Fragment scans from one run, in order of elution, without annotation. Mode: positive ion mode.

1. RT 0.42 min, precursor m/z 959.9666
154.0750  8%; 226.0392  11%; 276.1999  10%; 639.7911  8%; 712.6249  5%; 789.5970  6%; 814.5955  14%; 862.5610  8%; 867.9849  8%; 881.5011  10%; 959.9670  100%

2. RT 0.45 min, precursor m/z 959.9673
226.0474  6%; 538.9090  4%; 594.7086  3%; 616.7120  3%; 808.9681  4%; 831.5905  3%; 943.9736  4%; 959.9644  100%

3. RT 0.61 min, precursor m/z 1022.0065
100.1143  8%; 101.0006  5%; 923.0050  7%; 943.9893  100%; 944.1434  5%; 944.9881  35%; 945.1000  8%; 946.0031  11%; 947.8222  6%

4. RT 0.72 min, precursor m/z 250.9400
134.9451  8%; 136.0757  14%; 156.9665  7%; 172.9621  10%; 180.9155  6%; 180.9462  8%; 198.9309  23%; 207.1161  6%; 212.9222  7%; 214.9180  8%; 216.9422  30%; 217.9396  9%; 221.9281  6%; 226.0886  7%; 227.9559  7%; 234.9527  100%; 235.9536  14%; 248.9341  10%

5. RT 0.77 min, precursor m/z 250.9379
134.9401  6%; 158.9367  8%; 180.9905  5%; 191.9355  8%; 192.9362  5%; 194.9096  8%; 198.9323  32%; 212.9215  7%; 213.9169  5%; 215.9490  5%; 216.9417  36%; 221.9236  13%; 228.1481  5%; 230.9283  15%; 234.9515  100%; 235.9513  8%; 238.9186  5%; 239.9345  7%

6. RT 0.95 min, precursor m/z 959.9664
833.9285  1%; 958.0088  2%; 959.9659  100%

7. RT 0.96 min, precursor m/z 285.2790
175.1076  11%; 198.9301  15%; 213.9140  9%; 224.8827  14%; 226.9344  13%; 234.9533  24%; 237.8786  9%; 244.9384  23%; 250.9367  10%; 254.9141  11%; 260.9137  33%; 262.9505  20%; 263.9042  14%; 267.9288  10%; 269.9170  14%; 270.9119  13%; 271.9220  12%; 285.2791  100%

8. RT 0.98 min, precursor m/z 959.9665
395.4837  2%; 663.3486  3%; 774.0967  3%; 816.9804  3%; 941.4662  3%; 959.9638  100%

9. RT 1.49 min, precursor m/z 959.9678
529.2618  2%; 652.7421  3%; 751.6476  3%; 831.0341  3%; 959.9619  100%

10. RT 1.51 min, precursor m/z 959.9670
857.7313  2%; 959.9629  100%

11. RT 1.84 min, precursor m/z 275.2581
116.9325  15%; 158.9323  11%; 162.9383  14%; 180.9487  32%; 198.9311  35%; 198.9610  14%; 212.9189  26%; 214.9190  20%; 216.9395  44%; 230.9275  12%; 234.9514  100%; 236.9511  21%; 248.9417  14%; 252.9605  16%; 253.9607  18%; 257.9682  28%; 258.9666  20%; 272.9209  11%

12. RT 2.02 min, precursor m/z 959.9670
200.9493  3%; 832.9158  3%; 851.4296  3%; 899.2841  3%; 940.9805  2%; 959.9623  100%

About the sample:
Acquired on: maXis
Clinical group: chronic periodontitis
Time: month 3 (visit 3)
Method: C18 reversed-phase UPLC, maXis Q-TOF, positive ESI
Data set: Periodontitis
Repository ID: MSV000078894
